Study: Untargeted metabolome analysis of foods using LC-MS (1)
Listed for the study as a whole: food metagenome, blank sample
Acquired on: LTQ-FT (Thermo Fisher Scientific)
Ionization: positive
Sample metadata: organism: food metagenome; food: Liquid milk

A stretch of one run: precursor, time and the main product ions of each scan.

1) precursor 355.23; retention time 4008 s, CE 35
110.967 1; 153.133 1; 156.909 2; 175.222 1; 187.158 5; 202.932 1; 209.835 1; 219.100 1; 225.119 2; 234.783 3; 253.197 5; 255.265 3; 267.282 2; 269.328 1; 271.017 1; 273.182 1; 281.302 11; 313.847 30; 323.271 2; 331.317 3; 335.995 7; 337.325 100; 340.411 3

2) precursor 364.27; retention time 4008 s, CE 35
118.128 4; 130.983 8; 147.039 4; 152.909 7; 168.961 4; 184.967 5; 188.988 10; 202.952 10; 212.155 4; 213.214 5; 237.272 10; 241.192 7; 263.191 11; 275.834 13; 280.003 8; 286.223 8; 297.330 2; 305.116 100; 311.032 2; 315.196 18; 317.708 9; 323.156 16; 329.007 29; 333.342 9; 335.008 7; 346.238 75; 347.202 99

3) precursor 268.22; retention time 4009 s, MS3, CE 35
184.116 1; 212.136 100; 252.192 6

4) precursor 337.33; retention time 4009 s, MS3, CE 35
119.009 5; 145.301 4; 153.095 16; 155.004 5; 158.944 10; 167.173 26; 180.959 5; 183.142 9; 190.901 9; 201.211 7; 205.392 3; 209.256 10; 218.963 4; 223.361 8; 227.053 8; 231.000 3; 235.118 28; 237.000 4; 239.122 11; 241.290 11; 243.233 8; 249.140 8; 267.341 7; 283.329 11; 295.655 5; 301.302 25; 309.267 6; 319.275 100

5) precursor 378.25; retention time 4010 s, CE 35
114.902 11; 122.959 8; 125.108 14; 135.088 8; 138.990 8; 143.048 6; 144.840 28; 149.079 9; 155.015 6; 165.165 17; 171.205 6; 179.034 9; 188.898 5; 193.236 10; 195.183 18; 204.960 6; 207.086 12; 216.837 41; 237.079 7; 309.181 7; 311.203 6; 327.092 8; 329.191 15; 335.195 7; 342.711 35; 343.336 9; 360.099 100; 361.111 65

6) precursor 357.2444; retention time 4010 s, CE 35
163.127 1; 203.113 1; 227.223 1; 245.301 3; 263.307 2; 283.297 1; 311.166 1; 321.299 12; 339.218 100; 339.942 2

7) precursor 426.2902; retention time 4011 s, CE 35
147.106 6; 201.000 6; 219.189 6; 231.959 9; 236.104 12; 265.984 23; 269.168 5; 290.117 10; 310.803 22; 313.387 59; 323.268 14; 327.279 14; 352.047 13; 369.087 7; 377.281 10; 385.129 21; 403.427 16; 408.078 100

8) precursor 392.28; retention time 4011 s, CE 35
126.914 6; 136.964 15; 148.942 100; 149.992 83; 151.050 60; 158.970 12; 166.933 27; 192.889 6; 278.869 4; 280.087 46; 281.307 8; 284.251 15; 299.177 12; 319.962 8; 343.126 43; 350.179 5; 357.289 9; 361.098 23; 374.368 12; 375.423 11; 383.353 4

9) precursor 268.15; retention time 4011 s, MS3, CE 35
212.094 100; 252.006 9

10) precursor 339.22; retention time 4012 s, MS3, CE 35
146.972 2; 148.908 3; 159.148 1; 161.091 3; 163.122 2; 167.067 1; 171.034 1; 183.087 2; 241.128 1; 242.982 1; 245.444 2; 257.192 1; 258.818 1; 261.096 2; 263.417 1; 265.592 1; 267.259 1; 279.071 1; 285.282 3; 295.452 1; 297.198 2; 302.986 2; 311.676 1; 320.784 5; 321.416 100

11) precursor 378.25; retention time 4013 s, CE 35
116.909 16; 122.972 9; 125.104 14; 128.121 5; 135.015 3; 139.040 23; 149.044 7; 151.182 10; 153.014 2; 155.079 7; 159.068 2; 164.809 4; 179.164 15; 192.110 7; 199.227 14; 217.163 4; 255.284 12; 263.224 8; 284.827 13; 289.152 26; 304.373 9; 329.062 18; 342.784 34; 347.206 9; 360.248 100; 361.103 44; 369.800 22

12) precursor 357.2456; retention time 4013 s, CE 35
167.111 1; 188.899 1; 193.142 1; 216.960 1; 263.171 2; 297.327 1; 311.189 1; 321.279 16; 339.293 100

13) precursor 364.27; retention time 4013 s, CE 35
103.045 5; 121.018 4; 141.088 5; 143.121 8; 149.910 4; 153.110 3; 175.105 3; 185.151 8; 201.872 4; 202.958 21; 209.159 5; 213.204 15; 215.125 9; 226.988 3; 239.068 8; 245.129 7; 263.021 4; 277.204 5; 303.974 3; 305.174 100; 312.891 8; 315.229 12; 318.813 8; 319.979 6; 329.401 4; 337.360 8; 345.962 27; 347.168 90

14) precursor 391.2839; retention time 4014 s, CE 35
112.969 9; 148.948 100; 167.133 38; 168.200 15; 173.195 10; 259.807 40; 278.900 10; 279.908 60; 332.053 22; 343.265 66; 351.252 18; 356.973 37; 375.169 35

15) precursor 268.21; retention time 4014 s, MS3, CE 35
212.056 100; 252.241 5

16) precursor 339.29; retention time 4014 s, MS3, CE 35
104.970 2; 122.904 3; 144.893 1; 147.128 2; 149.241 2; 174.013 3; 184.159 1; 202.994 2; 211.127 5; 212.648 2; 227.369 2; 233.135 2; 239.154 1; 241.015 1; 243.237 2; 244.954 2; 261.024 1; 271.387 2; 285.125 4; 293.315 1; 303.282 3; 321.378 100

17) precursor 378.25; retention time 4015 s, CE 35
116.992 19; 121.010 29; 123.095 27; 136.973 13; 144.913 21; 148.911 13; 159.052 8; 164.997 6; 215.764 12; 224.065 11; 234.930 8; 236.077 8; 244.029 17; 253.937 10; 272.886 12; 288.704 45; 289.354 18; 306.054 11; 315.394 22; 326.977 10; 328.939 21; 329.931 7; 334.072 34; 337.068 8; 340.305 15; 343.106 100; 360.217 72; 361.094 55

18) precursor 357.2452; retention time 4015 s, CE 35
245.266 2; 268.867 2; 297.180 2; 307.350 2; 316.261 1; 321.394 14; 339.241 100; 339.883 2

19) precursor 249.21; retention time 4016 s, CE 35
113.029 1; 137.087 2; 158.893 3; 161.052 1; 172.903 100; 174.794 8; 193.043 8; 207.157 3; 231.108 15

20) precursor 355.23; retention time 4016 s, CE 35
113.039 4; 159.137 1; 184.991 2; 201.236 2; 211.203 2; 213.087 4; 216.930 2; 231.184 2; 235.021 2; 238.862 6; 309.150 3; 313.114 2; 313.807 18; 331.719 7; 337.263 100

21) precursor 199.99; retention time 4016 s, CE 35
69.102 2; 83.083 1; 154.014 2; 158.882 100; 182.097 4; 191.235 3

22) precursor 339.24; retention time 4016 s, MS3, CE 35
131.101 1; 133.242 2; 134.848 2; 158.814 2; 163.246 2; 173.096 2; 211.175 1; 215.208 2; 217.345 2; 227.285 3; 245.212 3; 248.944 1; 253.300 1; 254.457 1; 257.256 3; 273.427 2; 283.443 2; 285.355 1; 293.384 3; 295.319 1; 297.439 4; 303.258 10; 307.531 1; 321.275 100

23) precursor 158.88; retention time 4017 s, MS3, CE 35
96.928 100; 112.794 6; 114.845 24; 130.969 4

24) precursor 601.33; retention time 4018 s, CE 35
310.369 65; 324.675 18; 365.206 37; 499.447 34; 510.412 47; 532.917 14; 548.259 49; 548.917 61; 557.325 40; 559.722 57; 583.615 100; 592.777 65

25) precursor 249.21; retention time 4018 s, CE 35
114.881 30; 135.094 1; 166.888 2; 172.915 100; 173.883 4; 174.946 4; 178.146 2; 191.088 2; 203.033 2; 205.242 4; 225.892 1; 231.015 18

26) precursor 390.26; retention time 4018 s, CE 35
158.961 20; 256.279 28; 273.052 7; 307.186 11; 323.096 17; 332.407 12; 355.164 100; 359.055 51; 371.909 15; 373.241 64

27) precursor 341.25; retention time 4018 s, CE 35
109.062 1; 135.157 2; 161.040 2; 163.116 1; 201.082 2; 203.085 3; 211.217 4; 215.148 1; 231.229 1; 244.930 2; 251.193 2; 265.021 2; 269.278 1; 271.262 4; 296.988 1; 305.002 4; 323.307 100

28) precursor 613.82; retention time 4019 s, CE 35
276.797 21; 281.296 16; 353.241 18; 355.112 55; 513.566 47; 529.227 14; 577.784 37; 578.964 20; 594.450 20; 596.567 100

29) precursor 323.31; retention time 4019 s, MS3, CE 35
149.335 46; 155.101 29; 171.021 57; 195.204 18; 197.177 16; 233.011 10; 247.418 100; 255.272 80; 295.189 25; 305.319 93

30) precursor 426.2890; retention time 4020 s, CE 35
131.131 8; 170.797 16; 197.116 24; 199.202 15; 203.219 26; 219.151 23; 280.144 66; 283.126 45; 319.853 18; 327.240 24; 337.041 13; 352.143 33; 356.966 64; 359.140 16; 367.166 14; 381.256 16; 385.153 9; 391.371 77; 408.060 100; 409.220 35; 411.485 46; 413.651 17; 416.770 65

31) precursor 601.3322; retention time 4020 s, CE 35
557.862 77; 576.862 100

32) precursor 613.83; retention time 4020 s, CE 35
281.228 6; 330.015 6; 373.126 7; 382.299 48; 423.362 16; 457.372 17; 460.819 8; 490.430 16; 526.502 8; 550.132 12; 568.036 20; 573.874 12; 577.136 5; 578.554 6; 595.059 14; 595.862 68; 604.663 100

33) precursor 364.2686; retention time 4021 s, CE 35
108.994 9; 111.091 7; 119.136 11; 144.882 8; 146.983 16; 149.084 8; 155.164 8; 163.054 11; 169.174 5; 181.195 16; 182.809 9; 185.142 8; 202.024 7; 237.149 7; 245.093 5; 251.045 13; 258.211 10; 258.936 9; 279.063 10; 294.327 7; 305.239 77; 313.036 6; 315.148 8; 323.132 4; 327.405 6; 329.075 5; 346.173 100; 347.077 46

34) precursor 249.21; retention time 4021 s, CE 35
84.909 2; 114.937 41; 132.947 4; 153.113 3; 159.156 3; 164.010 1; 167.050 4; 170.958 2; 173.014 100; 174.866 9; 185.118 2; 190.866 4; 192.869 2; 202.950 6; 206.888 1; 208.106 3; 231.101 19

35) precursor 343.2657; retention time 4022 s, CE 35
142.966 1; 180.805 2; 279.329 1; 294.823 1; 297.235 1; 307.276 5; 312.201 1; 314.342 1; 325.264 100; 326.117 1

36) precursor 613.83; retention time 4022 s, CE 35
271.797 44; 309.251 30; 369.162 43; 398.313 13; 451.376 43; 508.240 68; 539.407 39; 552.594 100; 553.788 94; 577.069 30; 584.717 51; 588.705 23; 595.211 34; 595.928 51; 598.501 38

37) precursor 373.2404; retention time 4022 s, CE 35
110.959 5; 155.071 8; 178.910 4; 189.002 24; 211.168 19; 217.271 4; 227.115 21; 228.981 3; 238.821 6; 271.099 12; 279.296 45; 311.179 21; 314.288 4; 315.376 31; 328.133 8; 337.300 19; 355.321 100; 356.277 19

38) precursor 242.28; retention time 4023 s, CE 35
70.892 8; 81.028 3; 109.144 4; 112.874 5; 113.958 7; 123.857 2; 130.110 100; 135.083 2; 143.135 2; 147.835 2; 182.174 2; 195.970 6; 206.182 14; 212.185 4; 214.166 6; 224.188 79; 225.009 7

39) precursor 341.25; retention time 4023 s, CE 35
111.138 1; 117.002 1; 135.050 2; 138.906 1; 143.014 2; 147.022 2; 149.091 2; 173.205 3; 181.099 1; 187.059 2; 188.918 2; 209.221 1; 211.232 1; 216.919 1; 247.235 8; 255.149 2; 313.342 1; 323.314 100

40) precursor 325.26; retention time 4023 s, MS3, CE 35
95.038 4; 96.616 3; 108.889 11; 111.027 2; 122.910 7; 141.110 4; 143.128 4; 155.059 3; 156.907 2; 158.979 12; 163.283 4; 171.103 10; 181.072 3; 183.337 9; 185.191 5; 194.939 3; 197.218 9; 211.084 17; 225.271 6; 228.815 3; 243.343 9; 247.220 35; 251.238 2; 259.420 2; 269.202 3; 279.153 6; 283.385 5; 307.344 100

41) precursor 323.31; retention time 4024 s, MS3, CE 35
113.066 8; 114.836 5; 118.891 8; 121.108 11; 131.143 9; 134.997 5; 143.152 6; 151.093 5; 155.118 5; 157.185 9; 163.122 5; 169.026 25; 177.292 5; 182.964 31; 196.971 6; 207.421 5; 210.215 8; 237.432 7; 244.984 7; 247.316 56; 259.105 6; 269.386 7; 277.181 9; 281.448 8; 285.159 15; 291.316 6; 295.279 12; 305.335 100

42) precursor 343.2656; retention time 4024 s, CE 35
143.919 1; 150.060 1; 194.964 2; 225.117 2; 300.921 2; 307.203 3; 308.272 4; 325.238 100

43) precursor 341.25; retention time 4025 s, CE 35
107.087 3; 120.957 1; 122.988 1; 134.971 2; 136.003 2; 157.031 1; 160.839 2; 163.192 1; 164.966 1; 187.190 1; 197.026 2; 211.033 2; 216.815 2; 225.186 2; 239.017 1; 240.915 3; 242.946 1; 247.188 7; 253.047 2; 281.076 1; 285.354 1; 299.826 1; 305.235 8; 306.199 2; 307.190 2; 323.237 100; 324.134 2

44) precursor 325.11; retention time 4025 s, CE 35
212.114 4; 213.199 1; 235.108 1; 268.142 100; 269.137 56; 271.229 1; 289.003 7; 307.183 11

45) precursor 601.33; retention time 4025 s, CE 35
388.285 88; 397.684 47; 455.527 100; 471.186 34; 481.344 61; 522.224 82; 523.139 52; 527.377 65

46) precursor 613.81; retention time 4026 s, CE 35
203.132 33; 296.987 30; 299.777 10; 353.402 14; 415.190 51; 497.436 69; 526.153 34; 567.294 22; 577.379 57; 595.082 100; 596.457 38; 604.462 56

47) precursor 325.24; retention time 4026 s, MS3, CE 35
129.092 3; 135.054 7; 145.057 16; 151.154 3; 163.038 3; 169.371 2; 171.141 7; 177.379 3; 183.106 11; 193.153 4; 207.330 5; 211.149 17; 237.083 2; 241.356 6; 247.081 8; 251.007 7; 255.577 4; 269.217 2; 279.399 2; 283.252 2; 307.363 100

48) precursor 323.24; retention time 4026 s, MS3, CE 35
118.918 7; 136.901 22; 177.320 5; 182.992 21; 191.322 15; 196.988 19; 211.190 43; 223.425 16; 237.201 9; 247.564 15; 305.216 100

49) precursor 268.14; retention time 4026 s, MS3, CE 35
149.105 1; 212.135 100; 252.163 1

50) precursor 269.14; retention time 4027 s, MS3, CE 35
129.206 7; 157.175 4; 212.076 36; 213.137 100; 253.183 3

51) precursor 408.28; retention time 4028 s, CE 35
199.152 30; 213.274 10; 235.223 19; 271.283 12; 285.265 15; 295.247 18; 297.026 11; 318.998 21; 359.245 34; 362.209 34; 367.236 12; 368.770 57; 373.038 19; 390.480 100; 391.285 7
